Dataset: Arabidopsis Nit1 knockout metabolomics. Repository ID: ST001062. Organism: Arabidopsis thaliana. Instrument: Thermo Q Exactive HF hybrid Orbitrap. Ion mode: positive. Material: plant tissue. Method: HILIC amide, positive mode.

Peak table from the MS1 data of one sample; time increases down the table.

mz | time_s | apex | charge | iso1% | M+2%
175.087 | 76 | 3.3e6 | - | - | -
160.076 | 76 | 2.8e6 | - | - | -
152.128 | 76 | 1.8e6 | - | - | -
135.102 | 76 | 1.5e6 | - | - | -
792.563 | 76 | 2.7e6 | 1 | 46 | 25
764.531 | 77 | 1.1e7 | 1 | 47 | 13
149.063 | 77 | 5.8e6 | 1 | 5 | 4
585.452 | 77 | 1.9e6 | 1 | 40 | -
103.087 | 77 | 1.4e6 | - | - | -
259.148 | 78 | 2.0e6 | 1 | 15 | -
139.087 | 78 | 1.4e6 | - | - | -
227.176 | 78 | 9.7e6 | 1 | 12 | -
236.114 | 78 | 2.8e6 | - | - | -
104.071 | 78 | 2.5e6 | 1 | 3 | -
118.065 | 79 | 2.0e6 | - | - | -
230.175 | 79 | 4.7e6 | 1 | 14 | -
212.165 | 79 | 3.4e6 | 1 | 12 | -
102.055 | 79 | 2.3e6 | - | - | -
142.086 | 79 | 2.0e6 | 1 | 9 | -
400.124 | 80 | 8.7e6 | 1 | 20 | 3
200.128 | 80 | 1.8e6 | - | - | -
167.082 | 80 | 1.3e6 | - | - | -
250.003 | 80 | 5.9e6 | - | - | -
264.030 | 80 | 3.6e6 | - | - | -
135.048 | 80 | 3.3e6 | - | - | -
198.149 | 80 | 3.2e6 | - | - | -
216.160 | 80 | 2.7e6 | - | - | -
282.029 | 80 | 2.6e6 | - | - | -
334.071 | 80 | 2.2e6 | - | - | -
184.133 | 80 | 1.7e6 | - | - | -
217.107 | 80 | 1.5e6 | - | - | -
287.197 | 80 | 1.4e6 | - | - | -
202.144 | 80 | 1.3e6 | - | - | -
160.076 | 81 | 9.9e6 | 1 | 13 | -
237.087 | 81 | 9.6e6 | 1 | 13 | -
193.126 | 81 | 8.5e6 | - | - | -
142.123 | 81 | 5.0e6 | - | - | -
279.120 | 81 | 4.5e6 | - | - | -
102.055 | 81 | 4.1e6 | 1 | 11 | -
178.036 | 81 | 3.4e6 | 1 | 6 | 9
209.081 | 81 | 2.9e6 | 1 | 11 | -
224.024 | 81 | 2.8e6 | - | - | -
158.093 | 81 | 2.5e6 | - | - | -
114.055 | 81 | 2.5e6 | - | - | -
98.060 | 81 | 2.2e6 | - | - | -
153.091 | 81 | 1.9e6 | - | - | -
124.112 | 81 | 1.9e6 | - | - | -
152.107 | 81 | 1.5e6 | - | - | -
130.086 | 81 | 1.5e6 | - | - | -
125.096 | 81 | 1.4e6 | - | - | -
241.119 | 81 | 1.3e6 | - | - | -
323.124 | 81 | 1.1e7 | - | - | -
180.069 | 81 | 7.0e6 | - | - | -
306.098 | 81 | 5.9e6 | - | - | -
156.102 | 81 | 5.2e6 | 1 | 7 | -
267.100 | 81 | 4.6e6 | - | - | -
251.089 | 81 | 4.0e6 | - | - | -
321.148 | 81 | 3.8e6 | 1 | 13 | -
762.528 | 81 | 3.7e6 | 1 | 45 | -
130.065 | 81 | 3.3e6 | - | - | -
174.113 | 81 | 2.9e6 | - | - | -
212.023 | 81 | 2.9e6 | - | - | -
219.077 | 81 | 2.6e6 | - | - | -
252.018 | 81 | 2.5e6 | - | - | -
191.085 | 81 | 2.4e6 | - | - | -
97.040 | 81 | 2.3e6 | - | - | -
137.060 | 81 | 2.2e6 | - | - | -
154.098 | 81 | 2.2e6 | - | - | -
266.034 | 81 | 2.1e6 | - | - | -
132.102 | 81 | 1.9e6 | - | - | -
303.135 | 81 | 1.8e6 | - | - | -
575.504 | 81 | 1.7e6 | - | - | -
128.107 | 81 | 1.6e6 | - | - | -
438.176 | 81 | 1.5e6 | - | - | -
333.134 | 81 | 1.3e6 | - | - | -
86.060 | 82 | 8.2e6 | - | - | -
571.473 | 82 | 4.7e6 | 1 | 40 | -
760.513 | 82 | 4.6e6 | 1 | 46 | -
573.489 | 82 | 4.0e6 | 1 | 37 | -
194.067 | 82 | 3.1e6 | - | - | -
579.536 | 82 | 2.1e6 | 1 | 41 | -
130.050 | 82 | 2.1e6 | - | - | -
159.113 | 82 | 1.4e6 | - | - | -
628.244 | 82 | 8.7e6 | 1 | 26 | 45
626.247 | 82 | 6.8e6 | 1 | 33 | -
664.221 | 82 | 6.4e6 | 1 | 29 | 63
356.353 | 82 | 5.1e6 | 1 | 22 | -
229.071 | 82 | 4.2e6 | - | - | -
662.224 | 82 | 4.1e6 | - | - | -
207.065 | 82 | 3.9e6 | 1 | 14 | -
365.171 | 82 | 3.1e6 | 1 | 19 | -
610.214 | 82 | 2.7e6 | 1 | 27 | -
264.108 | 82 | 2.7e6 | - | - | -
549.488 | 82 | 2.0e6 | - | - | -
162.058 | 82 | 1.9e6 | - | - | -
192.077 | 82 | 1.3e6 | - | - | -
84.045 | 82 | 7.6e6 | 1 | 4 | -
182.081 | 82 | 5.8e6 | 1 | 9 | -
212.150 | 82 | 4.5e6 | - | - | -
283.175 | 82 | 4.4e6 | - | - | -
164.071 | 82 | 3.0e6 | - | - | -
374.145 | 82 | 2.9e6 | 1 | 19 | -
524.177 | 82 | 2.3e6 | 1 | 26 | -
418.345 | 82 | 2.0e6 | - | - | -
600.212 | 82 | 1.7e6 | - | - | -
603.282 | 82 | 1.6e6 | 1 | 33 | -
598.216 | 82 | 1.5e6 | - | - | -
388.255 | 83 | 1.1e7 | 1 | 18 | 3
102.128 | 83 | 5.0e6 | 1 | 7 | -
130.159 | 83 | 2.6e6 | - | - | -
332.332 | 83 | 1.7e6 | - | - | -
327.202 | 83 | 1.2e6 | - | - | -
221.092 | 83 | 1.1e7 | 1 | 12 | -
432.281 | 83 | 7.1e6 | 1 | 20 | 3
279.138 | 83 | 4.6e6 | 1 | 13 | -
149.075 | 83 | 3.4e6 | - | - | -
164.074 | 83 | 3.2e6 | 1 | 5 | 4
836.555 | 83 | 2.3e6 | 1 | 41 | 16
176.071 | 83 | 1.3e6 | - | - | -
261.127 | 83 | 1.2e6 | - | - | -
834.540 | 84 | 4.5e6 | 1 | 49 | -
476.307 | 84 | 3.1e6 | 1 | 25 | -
191.082 | 84 | 1.1e7 | 1 | 12 | -
316.277 | 84 | 3.4e6 | 1 | 18 | 30
520.333 | 84 | 1.3e6 | 1 | 30 | -
181.097 | 85 | 1.9e6 | - | - | -
72.045 | 85 | 1.6e6 | - | - | -
168.123 | 85 | 8.3e6 | 1 | 7 | -
252.018 | 85 | 5.4e6 | 1 | 7 | 13
284.331 | 85 | 3.0e6 | 1 | 21 | -
312.326 | 85 | 1.3e6 | 1 | 19 | -
79.021 | 85 | 1.0e7 | 1 | 2 | 5
410.131 | 85 | 3.1e6 | 1 | 19 | 8
304.300 | 85 | 2.3e6 | 1 | 25 | -
298.311 | 85 | 2.3e6 | 1 | 22 | -
194.031 | 85 | 1.3e6 | - | - | -
79.021 | 86 | 1.1e7 | 1 | 2 | 5
203.110 | 86 | 2.3e6 | 1 | 9 | 4
288.246 | 86 | 1.9e6 | 1 | 21 | 35
92.037 | 86 | 1.3e6 | - | - | -
146.060 | 86 | 2.3e6 | 1 | 12 | -
131.082 | 86 | 1.3e6 | - | - | -
158.027 | 87 | 4.9e6 | 1 | 6 | 5
284.295 | 88 | 6.6e6 | 1 | 18 | -
543.510 | 88 | 1.9e6 | 1 | 37 | 8
68.063 | 88 | 1.4e6 | - | - | -
118.086 | 88 | 2.1e6 | 1 | 7 | -
100.076 | 89 | 1.0e7 | 1 | 6 | -
312.290 | 90 | 1.3e6 | 1 | 25 | -
633.293 | 91 | 1.6e6 | 1 | 36 | 10
166.036 | 91 | 2.6e6 | 1 | 6 | 9
242.284 | 93 | 8.2e6 | 1 | 16 | 1
258.279 | 93 | 4.3e6 | 1 | 19 | -
191.082 | 93 | 5.1e6 | 1 | 11 | -
88.076 | 94 | 3.2e6 | - | - | -
322.093 | 94 | 1.4e6 | 1 | 19 | -
121.966 | 94 | 2.3e6 | - | - | -
105.954 | 94 | 1.3e6 | - | - | -
103.956 | 95 | 3.2e6 | - | - | -
470.203 | 95 | 1.6e6 | 1 | 22 | -
116.071 | 96 | 1.5e6 | - | - | -
169.097 | 96 | 2.0e6 | 1 | 9 | -
174.113 | 97 | 2.7e6 | 1 | 10 | -
104.071 | 97 | 3.2e6 | 1 | 5 | -
118.065 | 97 | 1.8e6 | - | - | -
151.079 | 98 | 3.7e6 | 1 | 8 | 6
195.123 | 98 | 1.8e6 | - | - | -
137.063 | 98 | 1.5e6 | 1 | 6 | -
123.055 | 98 | 1.4e6 | - | - | -
214.253 | 98 | 7.9e6 | 1 | 15 | 1
813.258 | 98 | 1.4e6 | 1 | 45 | -
230.248 | 98 | 1.7e6 | 1 | 15 | -
123.048 | 99 | 1.4e6 | - | - | -
170.118 | 100 | 4.3e6 | 1 | 9 | -
139.050 | 100 | 1.1e7 | 1 | 7 | -
121.040 | 100 | 6.5e6 | 1 | 6 | -
96.045 | 100 | 1.6e6 | 1 | 3 | -
118.065 | 102 | 1.5e6 | - | - | -
535.182 | 103 | 5.8e6 | - | - | -
808.303 | 103 | 4.4e6 | 1 | 42 | 13
290.070 | 103 | 1.8e6 | 1 | 12 | 4
116.071 | 104 | 1.7e6 | 1 | 6 | -
225.135 | 104 | 1.8e6 | 1 | 11 | -
488.984 | 105 | 1.0e7 | 1 | 15 | -
494.975 | 105 | 3.3e6 | 1 | 16 | 15
146.064 | 105 | 3.0e6 | - | - | -
206.121 | 105 | 5.3e6 | 1 | 10 | 4
228.269 | 105 | 4.2e6 | 1 | 15 | -
455.004 | 105 | 3.1e6 | 1 | 14 | 48
453.007 | 105 | 2.6e6 | 1 | 12 | -
536.185 | 105 | 1.7e6 | - | - | -
278.150 | 105 | 1.4e6 | 1 | 15 | -
87.055 | 106 | 5.9e6 | 1 | 3 | -
387.202 | 107 | 1.4e6 | 1 | 24 | 4
200.201 | 107 | 4.7e6 | 1 | 12 | -
303.134 | 109 | 3.6e6 | 1 | 18 | -
130.159 | 110 | 1.6e6 | - | - | -
216.196 | 110 | 4.4e6 | 1 | 12 | -
119.053 | 112 | 2.0e6 | 1 | 6 | 5
200.238 | 112 | 1.5e6 | 1 | 14 | -
457.111 | 112 | 5.5e6 | - | - | -
202.126 | 114 | 4.0e6 | 1 | 10 | 5
122.097 | 114 | 4.5e6 | 1 | 10 | -
146.081 | 114 | 1.3e6 | - | - | -
118.065 | 115 | 7.1e6 | 1 | 9 | -
147.044 | 115 | 6.5e6 | 1 | 9 | -
91.054 | 115 | 5.3e6 | 1 | 8 | -
109.043 | 115 | 4.6e6 | - | - | -
109.046 | 115 | 2.8e6 | - | - | -
419.155 | 115 | 2.6e6 | 1 | 20 | -
179.070 | 115 | 1.7e6 | 1 | 12 | -
296.045 | 115 | 1.5e6 | 1 | 10 | 18
458.115 | 115 | 1.3e6 | - | - | -
144.982 | 115 | 4.4e6 | - | - | -
144.175 | 115 | 2.0e6 | 1 | 10 | -
155.070 | 116 | 3.8e6 | - | - | -
118.065 | 117 | 4.6e6 | - | - | -
436.146 | 117 | 2.1e6 | 1 | 21 | -
137.060 | 117 | 3.2e6 | 1 | 11 | -
180.102 | 118 | 1.4e6 | - | - | -
155.070 | 119 | 7.6e6 | 1 | 9 | -
105.034 | 119 | 2.6e6 | 1 | 9 | -
123.044 | 119 | 2.5e6 | 1 | 10 | -
225.076 | 119 | 2.4e6 | 1 | 13 | -
95.049 | 119 | 2.0e6 | 1 | 4 | -
130.159 | 119 | 2.0e6 | - | - | -
67.054 | 119 | 1.3e6 | - | - | -
464.213 | 119 | 9.3e6 | 1 | 23 | 5
100.076 | 119 | 8.1e6 | - | - | -
144.982 | 119 | 7.6e6 | - | - | -
388.234 | 119 | 1.3e6 | 1 | 23 | -
118.065 | 120 | 4.3e6 | - | - | -
168.066 | 120 | 1.4e6 | 1 | 14 | -
146.060 | 121 | 2.1e6 | 1 | 11 | -
207.077 | 121 | 1.9e6 | 1 | 16 | -
369.191 | 121 | 3.8e6 | 1 | 20 | -
354.119 | 121 | 1.3e6 | 1 | 26 | -
179.074 | 122 | 6.0e6 | 1 | 8 | 5
161.063 | 122 | 4.8e6 | 1 | 8 | -
107.086 | 122 | 2.6e6 | - | - | -
127.123 | 122 | 1.5e6 | - | - | -
223.133 | 122 | 1.0e7 | 1 | 14 | -
376.101 | 122 | 2.9e6 | 1 | 16 | -
174.055 | 122 | 1.5e6 | - | - | -
183.065 | 122 | 1.3e6 | 1 | 7 | -
526.265 | 123 | 9.7e6 | 1 | 29 | 6
302.160 | 123 | 8.2e6 | 1 | 16 | 2
284.113 | 123 | 1.2e6 | - | - | -
165.128 | 124 | 7.3e6 | 1 | 12 | -
387.202 | 124 | 6.0e6 | 1 | 23 | 5
189.128 | 124 | 5.2e6 | 1 | 15 | -
183.138 | 124 | 3.9e6 | 1 | 13 | -
285.097 | 124 | 3.6e6 | 1 | 15 | -
147.117 | 124 | 3.1e6 | 1 | 13 | -
409.184 | 124 | 2.7e6 | 1 | 22 | 4
149.096 | 124 | 2.5e6 | 1 | 11 | -
180.087 | 124 | 2.5e6 | 1 | 5 | -
123.081 | 124 | 2.4e6 | 1 | 14 | -
432.260 | 124 | 1.9e6 | 1 | 26 | -
135.080 | 124 | 1.3e6 | - | - | -
167.107 | 124 | 2.1e6 | 1 | 14 | -
102.128 | 125 | 5.1e6 | - | - | -
107.086 | 125 | 3.9e6 | 1 | 9 | -
88.076 | 125 | 3.6e6 | - | - | -
121.101 | 125 | 2.1e6 | 1 | 9 | -
335.161 | 125 | 1.6e6 | - | - | -
101.060 | 125 | 1.5e6 | - | - | -
136.062 | 125 | 3.0e6 | - | - | -
86.060 | 126 | 7.2e6 | 1 | 5 | -
146.081 | 126 | 5.7e6 | 1 | 9 | 13
149.133 | 126 | 2.9e6 | 1 | 13 | -
245.102 | 126 | 1.3e6 | - | - | -
393.189 | 126 | 3.2e6 | 1 | 18 | -
155.154 | 126 | 2.9e6 | 1 | 8 | -
416.265 | 126 | 2.2e6 | 1 | 18 | -
74.523 | 126 | 2.1e6 | - | - | -
310.132 | 126 | 2.0e6 | 1 | 15 | -
280.139 | 126 | 1.9e6 | 1 | 14 | -
441.137 | 126 | 1.8e6 | 1 | 8 | -
74.524 | 126 | 1.3e6 | - | - | -
421.147 | 126 | 1.3e6 | 1 | 17 | -
86.060 | 127 | 7.0e6 | - | - | -
103.956 | 127 | 1.7e6 | - | - | -
121.966 | 127 | 1.5e6 | - | - | -
171.069 | 128 | 8.3e6 | 1 | 8 | 34
195.062 | 128 | 3.5e6 | - | - | -
438.094 | 128 | 2.2e6 | - | - | -
220.082 | 128 | 1.3e6 | - | - | -
131.163 | 128 | 5.1e6 | - | - | -
366.213 | 129 | 6.5e6 | 1 | 15 | -
376.197 | 129 | 3.4e6 | 1 | 19 | -
197.117 | 129 | 3.3e6 | 1 | 12 | -
187.133 | 129 | 2.2e6 | 1 | 9 | -
268.139 | 129 | 1.6e6 | - | - | -
169.122 | 129 | 1.5e6 | - | - | -
250.094 | 129 | 1.4e6 | - | - | -
324.106 | 129 | 1.3e6 | 1 | 17 | -
319.150 | 129 | 6.4e6 | 1 | 15 | -
88.076 | 129 | 3.5e6 | - | - | -
385.186 | 129 | 1.6e6 | 1 | 19 | -
266.160 | 129 | 1.3e6 | - | - | -
175.148 | 131 | 2.9e6 | 1 | 14 | -
258.279 | 131 | 2.7e6 | 1 | 18 | -
336.202 | 131 | 2.5e6 | 1 | 15 | -
533.242 | 131 | 1.8e6 | - | - | -
535.182 | 131 | 1.6e6 | 1 | 29 | -
139.112 | 131 | 1.4e6 | - | - | -
431.393 | 132 | 5.0e6 | 1 | 29 | 4
188.128 | 132 | 3.3e6 | 1 | 10 | -
207.102 | 132 | 3.0e6 | 1 | 10 | -
380.182 | 132 | 1.9e6 | 1 | 22 | -
133.052 | 132 | 1.5e6 | - | - | -
192.087 | 133 | 1.4e6 | - | - | -
288.144 | 134 | 6.1e6 | - | - | -
418.208 | 134 | 4.6e6 | 1 | 21 | -
345.145 | 134 | 3.0e6 | 1 | 22 | -
239.128 | 134 | 2.7e6 | 1 | 15 | -
223.133 | 135 | 5.5e6 | 1 | 14 | -
227.128 | 135 | 2.0e6 | 1 | 12 | -
363.156 | 135 | 1.8e6 | 1 | 21 | -
528.281 | 135 | 1.8e6 | - | - | -
197.092 | 135 | 1.5e6 | - | - | -
269.102 | 135 | 1.4e6 | 1 | 16 | -
243.098 | 135 | 3.0e6 | 1 | 9 | -
362.145 | 136 | 1.3e6 | - | - | -
186.222 | 136 | 1.3e6 | 1 | 14 | -
230.248 | 137 | 9.5e6 | 1 | 14 | -
158.027 | 137 | 4.7e6 | - | - | -
130.159 | 138 | 6.5e6 | 1 | 8 | -
116.144 | 138 | 1.5e6 | - | - | -
103.058 | 138 | 1.1e7 | 1 | 5 | 4
174.076 | 138 | 2.5e6 | 1 | 8 | -
156.066 | 138 | 2.1e6 | - | - | -
121.068 | 138 | 1.8e6 | - | - | -
183.065 | 138 | 1.6e6 | - | - | -
189.076 | 138 | 1.3e6 | - | - | -
176.071 | 139 | 6.9e6 | 1 | 11 | -
170.118 | 139 | 6.7e6 | - | - | -
403.361 | 139 | 4.6e6 | 1 | 26 | -
186.076 | 139 | 3.3e6 | 1 | 8 | -
153.102 | 139 | 2.9e6 | 1 | 8 | -
282.155 | 139 | 2.5e6 | 1 | 12 | -
184.061 | 139 | 2.3e6 | 1 | 10 | -
188.092 | 139 | 1.4e6 | - | - | -
207.178 | 139 | 1.3e6 | - | - | -
145.050 | 139 | 1.6e6 | - | - | -
92.037 | 139 | 1.5e6 | - | - | -
305.150 | 139 | 1.3e6 | 1 | 20 | -
159.095 | 140 | 2.0e6 | - | - | -
192.087 | 140 | 1.4e6 | - | - | -
242.087 | 140 | 6.0e6 | 1 | 6 | -
266.160 | 140 | 4.0e6 | 1 | 12 | -
368.084 | 140 | 3.7e6 | 1 | 16 | 11
290.070 | 140 | 3.4e6 | 1 | 15 | 15
170.081 | 140 | 2.3e6 | 1 | 10 | -
346.077 | 140 | 2.3e6 | - | - | -
179.037 | 140 | 1.9e6 | - | - | -
197.048 | 140 | 1.3e6 | - | - | -
388.200 | 141 | 6.7e6 | 1 | 19 | 3
207.065 | 141 | 2.8e6 | 1 | 11 | -
283.120 | 141 | 2.2e6 | 1 | 17 | -
322.186 | 141 | 2.1e6 | 1 | 16 | -
189.040 | 141 | 2.0e6 | 1 | 8 | -
381.114 | 143 | 2.6e6 | 1 | 17 | -
120.045 | 143 | 2.2e6 | 1 | 8 | -
281.160 | 143 | 1.7e6 | 1 | 14 | -
119.107 | 143 | 1.4e6 | - | - | -
375.330 | 143 | 6.7e6 | 1 | 24 | -
298.186 | 143 | 4.1e6 | 1 | 12 | -
118.065 | 143 | 2.8e6 | 1 | 10 | -
91.069 | 144 | 1.1e7 | 1 | 4 | -
202.217 | 145 | 5.2e6 | 1 | 12 | -
221.117 | 145 | 3.3e6 | 1 | 16 | -
147.044 | 145 | 1.9e6 | - | - | -
149.137 | 145 | 1.7e6 | - | - | -
100.076 | 145 | 7.2e6 | - | - | -
254.139 | 145 | 2.1e6 | - | - | -
292.103 | 146 | 2.7e6 | 1 | 14 | -
102.055 | 146 | 1.4e6 | - | - | -
342.213 | 146 | 1.3e6 | - | - | -
310.024 | 146 | 3.3e6 | - | - | -
118.065 | 147 | 4.1e6 | - | - | -
144.138 | 147 | 2.3e6 | - | - | -
271.166 | 147 | 6.4e6 | 1 | 13 | -
155.070 | 147 | 2.4e6 | 1 | 10 | -
164.074 | 147 | 2.4e6 | - | - | -
149.043 | 147 | 2.2e6 | - | - | -
175.148 | 147 | 1.7e6 | 1 | 13 | -
109.043 | 147 | 1.6e6 | - | - | -
179.143 | 147 | 1.6e6 | - | - | -
257.102 | 148 | 4.1e6 | 1 | 14 | -
464.213 | 148 | 2.2e6 | - | - | -
91.054 | 148 | 2.0e6 | - | - | -
137.060 | 148 | 1.5e6 | - | - | -
133.101 | 148 | 1.9e6 | 1 | 14 | -
441.137 | 148 | 1.4e6 | 1 | 24 | -
166.058 | 149 | 1.4e6 | - | - | -
101.060 | 149 | 3.2e6 | - | - | -
148.047 | 149 | 1.3e6 | - | - | -
203.158 | 150 | 4.1e6 | - | - | -
